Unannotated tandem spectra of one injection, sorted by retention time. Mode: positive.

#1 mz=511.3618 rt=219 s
{159.1205, 1}
{323.2263, 6}
{337.2590, 3}
{341.2352, 20}
{341.3039, 3}
{365.3243, 21}
{397.2549, 2}
{397.2696, 2}
{407.2177, 1}
{412.2387, 2}
{413.3248, 5}
{431.3381, 2}
{448.2148, 2}
{448.3811, 2}
{453.3197, 60}
{457.2858, 22}
{462.2664, 5}
{463.2868, 2}
{480.2745, 15}
{498.2920, 10}
{498.3438, 5}
{511.3604, 100}

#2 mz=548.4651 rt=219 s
{251.1994, 5}
{279.2311, 8}
{323.2260, 3}
{337.2551, 3}
{341.2382, 8}
{365.3254, 10}
{453.3216, 28}
{457.2837, 10}
{480.2805, 8}
{481.2704, 2}
{498.2806, 6}
{511.3615, 100}
{531.4454, 6}
{548.4694, 7}

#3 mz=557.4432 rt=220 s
{223.0488, 5}
{245.1588, 9}
{323.2266, 20}
{341.2359, 5}
{341.3059, 4}
{378.2898, 100}
{397.2619, 3}
{415.2735, 14}
{453.3223, 2}
{511.3610, 9}
{557.4428, 70}

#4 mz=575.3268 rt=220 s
{217.0183, 100}
{223.0484, 2}
{245.1585, 4}
{323.2261, 9}
{341.2390, 8}
{378.2890, 30}
{381.2985, 9}
{415.2732, 6}
{557.4413, 15}
{575.3259, 26}

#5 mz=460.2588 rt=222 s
{323.2256, 8}
{341.2341, 8}
{382.3015, 34}
{383.3041, 100}
{397.2706, 28}
{460.2596, 11}

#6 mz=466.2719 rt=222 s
{107.9670, 3}
{323.2269, 15}
{341.2355, 44}
{343.2429, 2}
{344.2333, 2}
{359.2481, 7}
{381.2943, 8}
{382.3007, 48}
{383.3030, 100}
{383.3517, 3}
{397.2719, 35}
{460.2554, 32}
{460.3590, 6}
{466.2702, 6}

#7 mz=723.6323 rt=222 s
{323.2248, 4}
{341.2352, 8}
{364.3277, 2}
{365.3233, 100}
{381.2984, 3}
{382.2997, 12}
{383.3030, 31}
{397.2703, 13}
{460.2589, 11}
{466.2703, 2}
{663.5260, 2}
{723.6285, 25}

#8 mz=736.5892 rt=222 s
{267.2678, 4}
{268.2712, 3}
{323.2228, 2}
{341.2377, 6}
{341.3040, 11}
{342.3072, 13}
{343.3112, 8}
{359.3171, 21}
{360.3187, 30}
{361.3219, 17}
{364.3222, 2}
{365.3245, 100}
{376.3427, 12}
{377.3467, 20}
{378.3495, 11}
{382.3026, 6}
{383.3027, 11}
{397.2688, 6}
{460.2542, 3}
{663.5231, 4}
{723.5486, 7}
{723.6315, 18}

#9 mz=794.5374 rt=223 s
{184.0730, 5}
{323.2251, 8}
{341.2365, 12}
{360.3202, 3}
{365.3219, 2}
{397.2632, 9}
{415.2730, 8}
{433.2379, 7}
{663.5243, 12}
{681.5340, 17}
{723.6288, 2}
{755.5730, 19}
{756.5737, 3}
{791.5504, 100}
{794.5474, 22}

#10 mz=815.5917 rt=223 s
{184.0728, 3}
{323.2267, 10}
{341.2372, 6}
{397.2622, 7}
{415.2722, 5}
{457.2847, 67}
{663.5245, 8}
{681.5347, 9}
{723.5439, 1}
{755.5718, 33}
{791.5480, 13}
{794.5508, 5}
{797.5528, 3}
{815.5916, 100}

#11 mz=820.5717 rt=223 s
{184.0730, 4}
{323.2268, 14}
{341.2378, 21}
{397.2639, 11}
{415.2728, 7}
{457.2845, 94}
{460.2592, 3}
{461.2610, 5}
{462.2641, 5}
{663.5232, 13}
{681.5386, 11}
{723.5558, 3}
{755.5704, 37}
{791.5624, 5}
{797.5580, 5}
{815.5887, 100}
{820.5706, 30}

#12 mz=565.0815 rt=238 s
{195.0360, 24}
{268.9500, 3}
{310.9978, 5}
{329.0083, 13}
{353.0450, 2}
{371.0557, 100}
{565.0842, 7}

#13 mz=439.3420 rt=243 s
{195.0350, 4}
{239.1501, 6}
{240.1521, 4}
{269.0016, 2}
{270.0102, 2}
{315.3112, 4}
{317.3193, 3}
{333.3192, 7}
{351.3204, 4}
{353.2233, 2}
{354.1993, 3}
{354.2272, 2}
{354.2546, 2}
{354.2774, 2}
{354.3378, 100}
{361.3130, 3}
{379.2325, 2}
{379.3248, 2}
{395.3530, 2}
{398.2969, 2}
{422.3456, 6}
{439.3396, 88}

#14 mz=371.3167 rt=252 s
{116.9679, 11}
{129.0545, 5}
{147.0656, 2}
{184.8551, 5}
{195.0354, 100}
{241.1798, 2}
{256.2638, 13}
{259.1900, 3}
{268.9501, 9}
{295.0027, 3}
{310.9971, 13}
{329.0075, 27}
{338.3417, 25}
{353.0442, 7}
{371.3159, 6}

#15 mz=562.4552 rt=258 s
{195.0370, 1}
{217.0158, 1}
{252.2692, 1}
{320.2263, 12}
{334.2416, 24}
{338.2363, 20}
{352.2527, 35}
{463.3789, 3}
{544.4420, 19}
{562.4512, 100}

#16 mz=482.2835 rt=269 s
{105.0703, 2}
{177.0920, 1}
{177.1119, 1}
{196.1128, 1}
{274.1602, 1}
{283.1765, 6}
{284.1447, 4}
{288.2513, 1}
{298.1595, 2}
{300.1782, 3}
{323.2298, 1}
{362.1921, 8}
{377.2150, 10}
{378.2233, 14}
{422.3343, 1}
{441.2950, 2}
{464.2522, 1}
{465.3568, 1}
{465.3803, 2}
{465.4254, 1}
{467.2569, 6}
{482.2855, 100}

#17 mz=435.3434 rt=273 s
{153.0552, 10}
{195.0362, 16}
{208.2064, 5}
{228.2334, 18}
{264.2704, 9}
{281.1743, 5}
{285.2819, 5}
{295.1900, 5}
{310.3121, 43}
{314.9877, 8}
{332.9967, 4}
{343.3219, 8}
{346.3515, 7}
{351.2538, 5}
{352.1977, 7}
{353.3188, 7}
{360.2708, 6}
{360.3242, 100}
{379.2848, 6}
{394.3630, 6}
{417.3429, 11}
{435.3482, 62}

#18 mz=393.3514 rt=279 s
{149.0224, 20}
{150.0280, 4}
{151.0290, 2}
{166.9854, 3}
{195.0335, 2}
{199.9667, 3}
{200.9682, 3}
{217.0181, 3}
{313.3141, 5}
{326.9920, 4}
{369.1466, 3}
{369.2530, 3}
{369.2993, 3}
{369.3382, 100}
{393.3559, 35}

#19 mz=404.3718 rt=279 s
{57.0727, 3}
{71.0884, 3}
{149.0231, 3}
{295.3012, 17}
{313.3089, 5}
{369.3352, 100}
{387.3487, 43}
{393.2314, 3}
{393.3228, 3}
{393.3575, 15}
{404.3752, 6}

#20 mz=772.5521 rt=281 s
{184.0732, 11}
{215.1447, 4}
{223.0530, 23}
{241.0645, 4}
{271.2059, 10}
{279.1162, 19}
{297.1263, 4}
{335.1794, 10}
{397.0607, 11}
{433.1546, 7}
{453.1233, 47}
{509.1864, 100}
{565.2495, 25}
{621.3110, 61}
{772.5475, 68}

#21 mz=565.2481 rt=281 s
{195.0360, 5}
{215.1434, 3}
{223.0524, 16}
{241.0616, 2}
{271.2063, 5}
{279.1147, 11}
{297.1247, 2}
{329.0074, 3}
{335.1780, 9}
{371.0552, 21}
{397.0620, 4}
{413.3279, 3}
{431.3362, 3}
{453.1238, 18}
{509.1863, 62}
{565.2487, 100}

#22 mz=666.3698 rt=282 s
{335.1783, 2}
{433.1548, 2}
{453.1221, 2}
{509.1848, 10}
{565.2477, 7}
{621.3118, 78}
{643.2932, 85}
{666.3696, 100}

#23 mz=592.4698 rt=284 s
{184.0743, 6}
{195.0374, 4}
{223.0515, 18}
{224.0560, 9}
{241.0654, 3}
{272.2065, 5}
{279.1154, 9}
{280.1169, 6}
{297.1245, 4}
{335.1775, 4}
{336.1841, 5}
{372.0538, 6}
{397.0621, 6}
{414.3297, 5}
{432.3420, 4}
{453.1224, 21}
{454.1284, 16}
{509.1846, 67}
{510.1900, 54}
{566.2510, 100}
{566.4535, 63}
{592.4701, 60}

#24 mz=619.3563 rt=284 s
{175.1459, 2}
{184.0734, 21}
{223.0525, 2}
{279.1300, 3}
{349.2532, 3}
{397.0708, 4}
{397.3806, 28}
{432.3397, 3}
{453.1134, 2}
{454.1130, 5}
{509.1849, 31}
{510.1603, 3}
{510.1928, 25}
{566.2502, 50}
{566.2823, 2}
{566.4537, 26}
{576.4401, 5}
{592.4666, 50}
{592.5796, 3}
{594.4517, 100}
{594.4995, 8}

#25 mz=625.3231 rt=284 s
{147.1176, 4}
{159.0813, 4}
{175.0166, 3}
{205.0416, 4}
{215.1431, 10}
{223.0522, 50}
{241.0622, 10}
{243.1747, 4}
{245.0000, 4}
{271.2047, 18}
{279.1146, 35}
{297.1261, 9}
{321.0305, 6}
{335.1805, 9}
{377.0939, 8}
{397.0605, 20}
{433.1541, 28}
{453.1231, 68}
{509.1859, 100}
{565.2501, 19}
{621.3113, 61}
{625.3230, 12}

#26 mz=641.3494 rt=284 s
{223.0530, 10}
{271.2064, 3}
{279.1149, 8}
{297.1266, 3}
{377.0919, 3}
{397.0613, 8}
{433.1555, 9}
{453.1214, 27}
{455.1338, 3}
{456.1281, 3}
{509.1873, 45}
{510.1883, 3}
{511.1941, 11}
{512.1968, 19}
{565.2482, 20}
{567.2551, 5}
{568.2557, 13}
{621.3123, 34}
{623.3181, 9}
{624.3209, 100}
{625.3208, 21}
{641.3496, 19}

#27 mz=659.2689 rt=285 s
{223.0524, 2}
{279.1169, 2}
{337.1862, 2}
{397.0542, 3}
{433.1541, 2}
{453.1210, 7}
{455.1305, 2}
{456.1355, 2}
{509.1854, 16}
{510.1930, 2}
{511.1912, 7}
{512.1921, 10}
{513.1909, 2}
{565.2488, 5}
{567.2458, 2}
{568.2573, 8}
{621.3090, 12}
{623.3232, 4}
{624.3179, 57}
{625.3241, 8}
{641.3445, 7}
{659.2676, 100}

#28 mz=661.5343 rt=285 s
{184.0738, 5}
{433.1541, 3}
{453.1366, 3}
{509.1864, 9}
{511.1947, 3}
{512.1962, 7}
{565.2554, 2}
{567.2569, 3}
{568.2568, 5}
{621.3077, 6}
{624.3168, 23}
{625.3190, 6}
{641.3436, 6}
{659.2673, 100}
{661.5256, 11}

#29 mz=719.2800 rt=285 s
{184.0731, 9}
{453.1223, 4}
{509.1797, 7}
{511.1906, 2}
{511.2086, 2}
{512.1969, 5}
{565.2429, 3}
{567.2559, 3}
{568.2505, 4}
{618.1724, 2}
{621.3110, 5}
{623.3248, 2}
{624.3214, 28}
{625.3167, 6}
{659.2673, 100}
{661.2675, 21}
{661.4350, 2}
{661.5283, 13}
{719.2776, 81}

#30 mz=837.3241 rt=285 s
{184.0735, 9}
{217.0179, 24}
{621.3121, 1}
{624.3162, 4}
{643.2935, 66}
{659.2662, 12}
{661.2689, 4}
{719.2799, 22}
{780.5553, 28}
{798.5647, 26}
{837.3216, 100}

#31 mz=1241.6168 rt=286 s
{184.0738, 5}
{509.1834, 2}
{565.2465, 3}
{621.0417, 2}
{621.3107, 82}
{643.2913, 24}
{719.2843, 2}
{780.5516, 4}
{798.5641, 3}
{824.5798, 4}
{837.3253, 21}
{837.5424, 2}
{842.5934, 42}
{1241.6173, 100}

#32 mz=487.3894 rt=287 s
{151.0748, 8}
{163.0742, 3}
{165.0908, 35}
{175.0747, 6}
{175.1126, 4}
{177.0912, 14}
{189.0909, 10}
{191.1073, 11}
{203.1066, 32}
{205.1220, 11}
{217.1218, 10}
{219.1375, 4}
{231.1380, 12}
{245.1529, 7}
{250.9944, 4}
{269.0038, 5}
{342.9198, 5}
{409.3495, 4}
{427.0121, 17}
{427.3575, 100}
{445.0228, 27}
{445.3670, 64}

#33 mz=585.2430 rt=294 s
{174.1500, 2}
{195.0360, 6}
{325.3111, 25}
{458.4204, 100}
{524.9890, 3}
{585.2416, 18}

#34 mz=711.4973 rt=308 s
{514.4601, 25}
{638.4509, 36}
{697.5264, 100}
{711.4965, 25}

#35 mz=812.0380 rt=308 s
{184.0717, 3}
{441.9862, 10}
{514.4588, 2}
{515.9023, 3}
{575.9562, 3}
{616.1774, 6}
{617.1788, 32}
{618.0056, 100}
{618.1818, 80}
{638.4526, 4}
{697.5285, 13}
{711.4935, 13}
{812.0345, 30}

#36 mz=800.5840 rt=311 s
{184.0732, 26}
{217.0176, 1}
{411.0458, 2}
{412.0535, 2}
{588.0537, 2}
{606.0731, 1}
{608.4677, 3}
{687.5439, 1}
{705.5539, 59}
{782.5613, 1}
{800.5774, 100}

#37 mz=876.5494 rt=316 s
{540.4764, 39}
{599.5035, 37}
{664.4689, 45}
{723.5424, 100}
{859.5331, 6}
{876.5615, 15}

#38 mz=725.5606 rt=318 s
{159.0810, 7}
{184.0732, 13}
{215.0839, 3}
{523.2609, 60}
{523.3693, 5}
{523.4374, 4}
{540.4794, 7}
{541.4786, 22}
{542.4810, 61}
{621.0379, 4}
{665.4701, 16}
{666.4773, 100}
{723.2542, 4}

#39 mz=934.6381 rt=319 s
{184.0737, 2}
{415.1751, 4}
{471.2385, 5}
{527.3016, 9}
{563.2288, 2}
{581.2375, 5}
{583.3623, 2}
{599.5058, 12}
{619.2907, 3}
{637.3035, 8}
{639.4302, 2}
{666.4790, 1}
{675.3525, 5}
{693.3622, 11}
{725.5511, 4}
{731.4162, 6}
{749.4292, 18}
{784.5550, 56}
{787.4816, 2}
{805.4898, 6}
{861.5597, 2}
{934.6432, 100}

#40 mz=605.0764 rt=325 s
{217.0177, 48}
{348.2574, 5}
{366.2656, 6}
{411.0464, 39}
{429.0479, 3}
{469.3664, 100}
{527.3364, 2}
{545.3529, 17}
{587.0493, 2}
{587.0673, 2}
{605.0692, 9}

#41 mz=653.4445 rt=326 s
{119.0866, 9}
{217.0178, 49}
{344.9480, 2}
{348.2588, 2}
{366.2691, 3}
{411.0470, 43}
{429.0441, 6}
{469.3304, 2}
{469.3651, 54}
{527.3384, 6}
{533.3503, 1}
{545.3512, 24}
{546.3575, 2}
{587.0595, 6}
{604.4987, 7}
{604.5342, 1}
{605.0730, 12}
{605.3038, 3}
{605.3877, 1}
{651.3580, 2}
{653.4439, 100}

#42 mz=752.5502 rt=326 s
{184.0733, 92}
{671.5502, 4}
{689.5606, 100}

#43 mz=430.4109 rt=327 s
{149.0955, 9}
{150.0988, 5}
{163.1115, 20}
{164.1150, 12}
{165.0909, 100}
{166.0942, 52}
{175.1114, 6}
{177.0905, 12}
{178.0945, 7}
{191.1063, 14}
{192.1098, 9}
{205.1225, 14}
{206.1251, 12}
{219.1376, 9}
{220.1413, 8}
{233.1551, 5}
{234.1573, 5}
{290.2194, 4}
{304.2345, 5}
{374.3152, 5}
{402.3457, 13}
{412.3659, 14}

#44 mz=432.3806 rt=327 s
{149.0960, 3}
{163.1120, 4}
{164.1154, 3}
{165.0909, 22}
{166.0938, 13}
{175.1114, 3}
{177.0918, 5}
{178.0953, 3}
{191.1063, 4}
{192.1105, 3}
{195.0357, 4}
{196.0391, 3}
{205.1211, 4}
{206.1272, 3}
{237.0819, 4}
{238.0862, 8}
{323.3287, 10}
{397.3673, 63}
{402.3466, 4}
{415.3789, 37}
{430.3768, 100}
{432.3813, 36}

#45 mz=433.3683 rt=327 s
{165.0934, 2}
{166.0947, 4}
{167.0970, 3}
{195.0346, 6}
{196.0385, 5}
{217.0152, 3}
{237.0837, 4}
{238.0861, 3}
{238.9989, 8}
{305.3196, 3}
{323.3314, 16}
{324.3324, 5}
{341.3426, 4}
{342.3411, 3}
{397.3658, 100}
{398.3727, 36}
{402.3437, 3}
{412.3724, 3}
{415.3774, 39}
{416.3831, 23}
{430.3742, 61}
{433.3701, 13}

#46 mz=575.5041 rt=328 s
{149.0230, 45}
{165.0893, 10}
{195.0359, 35}
{253.0920, 11}
{289.1786, 25}
{307.3034, 14}
{313.2751, 55}
{397.3645, 46}
{398.3681, 52}
{403.3569, 13}
{415.3754, 31}
{416.3825, 29}
{427.3535, 16}
{429.3703, 29}
{430.3649, 12}
{430.3835, 21}
{432.3908, 11}
{433.3635, 17}
{445.3694, 86}
{447.3518, 71}
{447.3785, 37}
{575.5004, 100}

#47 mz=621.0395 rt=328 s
{146.8728, 8}
{195.0355, 11}
{253.0884, 7}
{324.9096, 11}
{342.9206, 10}
{397.3708, 32}
{398.3749, 17}
{415.3855, 9}
{416.3769, 8}
{427.0114, 43}
{429.3720, 9}
{432.3920, 9}
{433.3603, 9}
{445.0239, 48}
{445.3620, 24}
{447.3424, 34}
{447.3848, 10}
{509.1862, 12}
{575.4280, 9}
{575.5022, 91}
{603.0309, 54}
{621.0410, 100}

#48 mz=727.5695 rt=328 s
{184.0728, 47}
{269.0049, 1}
{313.2758, 1}
{342.9176, 2}
{427.0079, 3}
{445.0225, 8}
{445.3649, 2}
{447.3507, 2}
{447.3777, 1}
{509.1890, 2}
{544.4418, 1}
{565.2476, 1}
{575.5013, 5}
{603.0269, 4}
{621.0389, 10}
{621.3068, 3}
{668.4442, 2}
{709.5651, 1}
{727.5737, 100}

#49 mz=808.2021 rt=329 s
{184.0731, 15}
{614.1802, 69}
{616.1733, 2}
{619.4692, 11}
{727.5240, 3}
{727.5777, 19}
{743.4551, 7}
{743.4822, 4}
{778.2425, 2}
{778.5389, 100}
{802.5326, 91}
{802.6279, 4}
{808.2087, 66}

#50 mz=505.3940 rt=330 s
{59.0636, 100}
{167.0710, 7}
{195.0325, 5}
{209.0903, 2}
{505.3929, 41}

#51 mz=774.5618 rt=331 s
{184.0730, 30}
{602.5215, 5}
{711.5431, 2}
{719.5715, 15}
{721.5830, 60}
{774.5666, 100}

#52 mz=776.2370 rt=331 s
{184.0736, 10}
{281.0506, 2}
{299.0623, 2}
{355.0706, 7}
{371.1008, 9}
{429.0885, 4}
{445.1206, 5}
{503.1068, 3}
{571.4722, 3}
{593.4531, 34}
{602.5239, 4}
{717.4484, 37}
{719.5718, 6}
{721.5845, 19}
{741.1945, 3}
{774.5674, 100}
{776.2339, 24}

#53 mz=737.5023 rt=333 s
{184.0732, 43}
{730.5401, 100}

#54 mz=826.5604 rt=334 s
{184.0732, 35}
{621.4869, 10}
{632.1704, 6}
{643.4698, 96}
{767.4626, 100}
{804.5558, 66}
{808.5857, 56}
{823.9230, 5}

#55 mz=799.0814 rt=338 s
{184.0731, 4}
{217.0176, 51}
{393.0385, 3}
{411.0471, 100}
{587.0544, 24}
{605.0750, 38}
{781.0825, 13}

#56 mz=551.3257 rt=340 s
{57.0708, 4}
{149.0211, 19}
{153.0540, 12}
{172.1292, 10}
{177.0919, 8}
{191.1401, 8}
{267.0609, 6}
{327.0744, 14}
{383.1400, 19}
{401.3438, 8}
{439.1964, 20}
{439.2123, 12}
{443.3518, 4}
{461.3586, 63}
{495.2592, 13}
{551.3264, 100}

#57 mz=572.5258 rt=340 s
{60.0448, 8}
{264.2664, 7}
{282.2798, 27}
{300.2852, 4}
{327.0780, 11}
{383.1474, 15}
{429.3604, 14}
{439.2053, 50}
{461.3559, 10}
{495.2634, 26}
{495.2792, 8}
{536.5039, 10}
{536.5335, 5}
{551.3164, 15}
{551.3325, 36}
{551.4168, 5}
{551.4704, 8}
{551.4825, 9}
{551.5228, 5}
{554.5097, 81}
{554.5422, 4}
{572.5283, 100}

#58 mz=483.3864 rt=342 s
{99.0262, 1}
{117.0356, 21}
{117.0504, 5}
{135.0445, 7}
{143.0894, 5}
{199.1117, 20}
{217.0155, 2}
{267.2632, 7}
{409.3451, 36}
{427.3656, 9}
{483.3917, 100}

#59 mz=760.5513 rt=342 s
{165.0908, 8}
{177.0907, 7}
{184.0726, 100}
{185.0759, 34}
{186.0771, 25}
{233.1505, 3}
{303.2298, 3}
{364.3562, 25}
{364.3802, 2}
{373.3020, 2}
{401.3755, 3}
{427.3627, 17}
{429.3735, 36}
{472.3342, 6}
{483.3875, 56}
{488.9803, 5}
{489.3557, 3}
{489.3959, 40}
{489.4431, 6}
{489.4600, 4}
{497.3356, 7}
{758.2184, 3}

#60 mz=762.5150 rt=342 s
{184.0723, 22}
{185.0767, 4}
{186.0769, 5}
{364.3547, 2}
{429.3705, 2}
{483.3831, 6}
{489.3951, 4}
{573.4893, 3}
{577.5151, 2}
{621.4872, 20}
{759.5565, 4}
{760.5718, 100}
{762.5144, 18}

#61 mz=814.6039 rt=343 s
{184.0726, 14}
{616.1773, 11}
{756.5542, 100}
{778.5388, 3}
{783.5649, 7}
{810.2059, 8}
{810.5995, 9}
{814.6064, 23}

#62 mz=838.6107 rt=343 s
{184.0727, 13}
{651.5352, 4}
{756.5550, 24}
{778.5342, 3}
{780.5553, 100}
{814.6113, 3}
{836.5766, 10}
{838.6066, 27}

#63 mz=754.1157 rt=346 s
{184.0733, 54}
{185.0769, 3}
{538.5164, 4}
{556.5267, 4}
{699.5825, 4}
{700.5874, 2}
{703.5770, 18}
{717.5918, 51}
{718.5505, 100}

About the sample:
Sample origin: Mus musculus
Treatment: control diet (maternal)
Method: QTOF positive mode
Material: plasma
Time: 10.5 months of age
Study: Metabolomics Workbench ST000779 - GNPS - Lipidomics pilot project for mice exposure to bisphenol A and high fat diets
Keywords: Metabolomics Workbench, ST000779, MS analysis
